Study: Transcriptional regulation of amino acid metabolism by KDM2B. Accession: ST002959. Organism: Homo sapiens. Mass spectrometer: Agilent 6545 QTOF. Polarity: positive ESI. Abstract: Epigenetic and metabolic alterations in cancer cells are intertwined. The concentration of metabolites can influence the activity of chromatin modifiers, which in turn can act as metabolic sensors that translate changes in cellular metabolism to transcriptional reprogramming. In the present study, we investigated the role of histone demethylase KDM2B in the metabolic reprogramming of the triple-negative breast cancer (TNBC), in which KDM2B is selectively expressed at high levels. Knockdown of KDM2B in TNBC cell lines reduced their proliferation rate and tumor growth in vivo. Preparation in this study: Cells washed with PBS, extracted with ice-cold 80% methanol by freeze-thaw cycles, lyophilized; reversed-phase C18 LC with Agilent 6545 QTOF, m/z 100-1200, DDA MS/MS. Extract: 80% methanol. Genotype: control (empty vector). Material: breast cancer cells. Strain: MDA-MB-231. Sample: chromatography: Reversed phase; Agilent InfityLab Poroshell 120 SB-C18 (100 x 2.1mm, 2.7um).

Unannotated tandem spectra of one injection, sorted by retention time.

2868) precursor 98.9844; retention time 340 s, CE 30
**large [over 40%]** 98.984
**small [up to 10%]** 71.050 55.055 81.071 83.087 70.066 77.086

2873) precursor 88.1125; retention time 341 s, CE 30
**large [over 40%]** 70.066
**small [up to 10%]** 72.999 56.050 72.045

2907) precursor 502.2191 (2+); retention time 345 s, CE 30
**large [over 40%]** 133.061 86.097 72.082
**medium [10 to 40%]** 97.029 232.127 71.571 621.120 729.989 296.982 323.845 808.342 482.831 87.056 568.823 453.589 187.071 112.113

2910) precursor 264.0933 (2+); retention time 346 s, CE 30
**large [over 40%]** 192.102 146.096 84.045 169.087 179.049
**medium [10 to 40%]** 131.050 130.050 209.574 103.055 76.040 233.059 232.578 162.022 183.102 145.086 232.073 107.050 120.081

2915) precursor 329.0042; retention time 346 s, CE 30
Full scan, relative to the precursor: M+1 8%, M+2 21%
**large [over 40%]** 98.984
**small [up to 10%]** 174.992

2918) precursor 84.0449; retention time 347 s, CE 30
**large [over 40%]** 84.045
**medium [10 to 40%]** 56.051
**small [up to 10%]** 55.055 56.965

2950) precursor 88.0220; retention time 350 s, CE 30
**large [over 40%]** 70.066
**small [up to 10%]** 72.999 69.071 56.051

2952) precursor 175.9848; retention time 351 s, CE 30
**large [over 40%]** 88.022 130.032
**medium [10 to 40%]** 114.957 117.980
**small [up to 10%]** 115.964 116.973 131.036 132.967 161.971

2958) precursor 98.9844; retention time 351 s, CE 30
**large [over 40%]** 98.984
**small [up to 10%]** 71.050 70.066 58.030 83.014 55.055 81.071 69.034 82.030 72.045 56.050

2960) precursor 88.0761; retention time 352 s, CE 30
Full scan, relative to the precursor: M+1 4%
**large [over 40%]** 88.076
**medium [10 to 40%]** 70.066
**small [up to 10%]** 72.999 69.071 56.050 68.050

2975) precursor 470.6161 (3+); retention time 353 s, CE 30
**large [over 40%]** 129.102 157.134 182.082
**medium [10 to 40%]** 187.144 136.076 269.112 883.480 185.128 165.054 964.668 615.375 755.401 506.293 1174.158 543.672 415.265 887.704 543.360

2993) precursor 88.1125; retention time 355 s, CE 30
**large [over 40%]** 70.066
**small [up to 10%]** 72.999 56.051 72.045 69.071

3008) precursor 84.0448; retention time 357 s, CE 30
**large [over 40%]** 84.045
**medium [10 to 40%]** 56.050
**small [up to 10%]** 55.055 71.952

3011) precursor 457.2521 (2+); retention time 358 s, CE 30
**large [over 40%]** 86.097 315.164 201.122 183.112
**medium [10 to 40%]** 572.301 129.103 226.119 298.140 70.066 72.082 443.260 316.169 102.055
**small [up to 10%]** 685.395 229.118 211.107 240.134 71.895

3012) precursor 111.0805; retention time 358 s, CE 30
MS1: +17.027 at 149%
**large [over 40%]** 111.081
**medium [10 to 40%]** 93.070 55.055 83.086 70.066

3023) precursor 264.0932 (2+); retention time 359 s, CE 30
**large [over 40%]** 192.101 146.097 84.045 179.049
**medium [10 to 40%]** 169.087 120.081 209.577 130.050 131.049 76.022 162.021 232.577 233.059 103.055 183.102 158.063 145.086 308.088

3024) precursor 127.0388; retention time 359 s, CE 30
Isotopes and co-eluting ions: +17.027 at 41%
**large [over 40%]** 127.039
**small [up to 10%]** 82.066 81.071 100.076 72.912 84.960 84.081 55.019 83.086 109.029

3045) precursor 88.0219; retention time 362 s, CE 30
**large [over 40%]** 70.066
**small [up to 10%]** 72.999 69.071 56.050

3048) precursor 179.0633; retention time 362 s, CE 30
**large [over 40%]** 105.034 179.063

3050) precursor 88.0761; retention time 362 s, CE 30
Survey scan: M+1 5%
**large [over 40%]** 88.076
**medium [10 to 40%]** 70.066
**small [up to 10%]** 72.999 69.071 56.051 68.050

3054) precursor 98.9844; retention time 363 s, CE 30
**large [over 40%]** 98.984
**small [up to 10%]** 71.050 70.066 55.055 83.013 69.034

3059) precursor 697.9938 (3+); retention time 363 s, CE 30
**large [over 40%]** 762.420 663.357 763.419 721.349 1530.101 1025.392 1210.387 270.183 157.096 1269.888 266.122 342.634 554.335 325.889 390.031 180.271

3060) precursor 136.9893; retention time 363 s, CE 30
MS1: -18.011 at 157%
**large [over 40%]** 91.055

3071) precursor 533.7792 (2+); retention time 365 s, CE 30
**large [over 40%]** 136.076
**medium [10 to 40%]** 84.081 182.082 165.054 279.099 129.103 74.061 443.263 87.056 315.169 542.328 262.072 613.368 216.099
**small [up to 10%]** 159.077 141.066 296.124 670.380

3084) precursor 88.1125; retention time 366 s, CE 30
**large [over 40%]** 70.066
**small [up to 10%]** 72.999

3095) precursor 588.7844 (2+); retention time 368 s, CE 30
**large [over 40%]** 944.454 916.465 815.412 102.055 686.365
**medium [10 to 40%]** 945.438 233.113 245.076 84.045 687.373 917.455 816.424 86.097 241.083 668.360 533.840 288.475 134.045

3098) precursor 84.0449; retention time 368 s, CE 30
**large [over 40%]** 84.045
**medium [10 to 40%]** 56.050
**small [up to 10%]** 55.055 71.952

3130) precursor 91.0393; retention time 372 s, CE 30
**large [over 40%]** 72.082
**medium [10 to 40%]** 59.031
**small [up to 10%]** 70.066 73.047 77.042

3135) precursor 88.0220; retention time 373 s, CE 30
**large [over 40%]** 70.066
**small [up to 10%]** 72.999 69.071 56.051

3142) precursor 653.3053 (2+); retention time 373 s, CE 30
**large [over 40%]** 944.455 263.089 686.368 1015.537
**medium [10 to 40%]** 148.061 945.447 815.413 916.464 245.076 102.055 1043.519 1016.522 215.102 185.057 130.050 917.467 1158.565 687.380

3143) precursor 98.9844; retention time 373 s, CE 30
**large [over 40%]** 98.984
**small [up to 10%]** 71.050 55.055 83.086 81.071 82.030 56.050 70.066

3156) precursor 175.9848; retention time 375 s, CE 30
**large [over 40%]** 88.022 130.032
**medium [10 to 40%]** 114.957 117.980
**small [up to 10%]** 115.964 116.973 132.967 161.971 84.960 131.036 89.025 161.008

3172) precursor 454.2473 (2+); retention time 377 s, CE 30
**large [over 40%]** 86.097 136.076
**medium [10 to 40%]** 129.102 315.131 249.162 244.093 204.134
**small [up to 10%]** 631.346 478.195 84.082 278.112 794.404 242.187 317.221 69.071 407.159 87.100 388.254

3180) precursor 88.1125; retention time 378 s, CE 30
**large [over 40%]** 70.066
**small [up to 10%]** 72.999 56.050 72.045

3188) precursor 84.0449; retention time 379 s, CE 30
**large [over 40%]** 84.045
**medium [10 to 40%]** 56.050
**small [up to 10%]** 55.055 56.965 71.953

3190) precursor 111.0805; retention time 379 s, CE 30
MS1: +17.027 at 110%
**large [over 40%]** 111.081
**medium [10 to 40%]** 93.071 55.055 71.053 83.061 70.066 69.071

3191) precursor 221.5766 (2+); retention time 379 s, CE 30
**large [over 40%]** 148.051
**medium [10 to 40%]** 295.093 130.051 84.045 148.551 161.097 313.104 185.629
**small [up to 10%]** 70.476 177.126 102.055 120.045 296.095 58.066 187.062 176.056 178.123 119.049

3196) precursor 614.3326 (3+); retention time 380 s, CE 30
**large [over 40%]** 684.900 685.408
**medium [10 to 40%]** 571.820 685.906 136.061 628.362 570.849 549.930 628.855 797.959 572.326
**small [up to 10%]** 783.971 676.396 457.276 742.455 550.922 286.805 199.181

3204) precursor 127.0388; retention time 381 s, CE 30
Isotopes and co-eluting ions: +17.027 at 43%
**large [over 40%]** 127.039
**small [up to 10%]** 82.066 109.029 84.082 100.076 83.086 81.071

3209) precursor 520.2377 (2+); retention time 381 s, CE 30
**large [over 40%]** 86.097 177.086 136.076
**medium [10 to 40%]** 84.081 90.056 201.125 159.077 129.102 226.118 462.166
**small [up to 10%]** 705.287 507.180 131.081 734.273 570.216 444.155 244.129 733.292

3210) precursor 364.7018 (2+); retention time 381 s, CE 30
**large [over 40%]** 116.071 70.066 613.342
**medium [10 to 40%]** 541.348 631.353 284.170 614.338 152.057 120.081 470.310
**small [up to 10%]** 307.173 240.654 235.659 316.174 293.174 271.180 351.238 498.307

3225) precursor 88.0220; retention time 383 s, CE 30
**large [over 40%]** 70.066
**small [up to 10%]** 72.999 69.071 56.050

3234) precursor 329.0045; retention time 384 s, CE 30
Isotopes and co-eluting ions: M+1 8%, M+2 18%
**large [over 40%]** 98.984
**small [up to 10%]** 124.075 174.993 88.040 198.113 176.990 69.071 166.087 89.060 87.045

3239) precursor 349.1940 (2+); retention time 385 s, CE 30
**large [over 40%]** 70.066 304.135 286.128 389.221
**medium [10 to 40%]** 272.109 181.116 70.331 292.167 195.114 242.119 104.071 303.144 285.131 254.102 213.123 88.076
**small [up to 10%]** 230.101 130.051

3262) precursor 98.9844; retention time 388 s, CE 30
**large [over 40%]** 98.984
**small [up to 10%]** 71.050 70.066 55.055 82.030 81.071 83.014 54.914

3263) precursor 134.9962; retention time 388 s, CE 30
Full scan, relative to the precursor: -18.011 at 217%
**large [over 40%]** 84.960 107.050
**medium [10 to 40%]** 91.055 95.050
**small [up to 10%]** 53.039 61.017

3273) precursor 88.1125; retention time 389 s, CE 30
**large [over 40%]** 70.066
**small [up to 10%]** 72.999 56.051 69.071

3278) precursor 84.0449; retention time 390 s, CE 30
**large [over 40%]** 84.045
**medium [10 to 40%]** 56.051
**small [up to 10%]** 55.055 56.965

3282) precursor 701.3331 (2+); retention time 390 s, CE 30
**large [over 40%]** 585.297 133.062 1170.557 813.408 985.468 1142.545 232.130
**medium [10 to 40%]** 698.376 1171.549 1042.492 986.466 186.087 814.424 870.440 1143.533 173.057 586.305 699.372

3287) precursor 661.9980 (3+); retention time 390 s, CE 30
**large [over 40%]** 165.101 216.132
**medium [10 to 40%]** 276.134 240.134 1195.078 321.487 198.121 255.139

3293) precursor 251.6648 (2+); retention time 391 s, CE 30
**large [over 40%]** 86.097 129.102
**medium [10 to 40%]** 84.081 389.243 98.984
**small [up to 10%]** 242.187 148.060 87.100 101.107 197.165 390.243 261.145 70.922 102.055 217.106

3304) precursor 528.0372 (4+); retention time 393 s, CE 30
**large [over 40%]** 792.450 759.414 470.262 592.342 479.258 731.412 691.390
**medium [10 to 40%]** 230.151 1569.799 760.407 199.106 211.276 201.125 165.718 300.953 148.526

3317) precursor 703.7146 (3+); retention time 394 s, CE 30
**large [over 40%]** 759.412 731.417 792.450 592.328
**medium [10 to 40%]** 760.407 732.408 609.825 1005.566 2086.774 171.113 491.282 429.245 403.544 1084.611 546.860 366.210 363.184 341.188

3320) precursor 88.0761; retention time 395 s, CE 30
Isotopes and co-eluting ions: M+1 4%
**large [over 40%]** 88.076
**medium [10 to 40%]** 70.066
**small [up to 10%]** 72.999 56.051 69.071

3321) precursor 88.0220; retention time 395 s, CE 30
**large [over 40%]** 70.066
**medium [10 to 40%]** 72.999
**small [up to 10%]** 56.051 69.071

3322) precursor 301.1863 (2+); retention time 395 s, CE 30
**large [over 40%]** 86.097 488.280
**medium [10 to 40%]** 375.198 417.246 157.134 489.284
**small [up to 10%]** 304.163 89.060 271.175 288.201 133.086 70.077 87.100 201.087

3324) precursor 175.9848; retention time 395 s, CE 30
**large [over 40%]** 88.022 130.033
**small [up to 10%]** 114.957 117.980 131.036 115.964 116.973 89.025 132.967

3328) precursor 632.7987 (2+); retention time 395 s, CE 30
**large [over 40%]** 886.403 479.238 120.081 629.304 263.101 246.076 957.462 280.129 166.087 435.193 443.703 444.208 985.459
**medium [10 to 40%]** 479.746 858.399 88.040 101.072 429.709

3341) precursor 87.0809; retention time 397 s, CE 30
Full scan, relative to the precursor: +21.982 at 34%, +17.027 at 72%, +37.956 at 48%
**large [over 40%]** 70.066
**medium [10 to 40%]** 69.071 72.999
**small [up to 10%]** 56.051

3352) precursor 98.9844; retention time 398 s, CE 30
**large [over 40%]** 98.984
**small [up to 10%]** 71.050 81.071 70.066 83.086 72.045 55.055 56.051 53.039 51.008 68.058
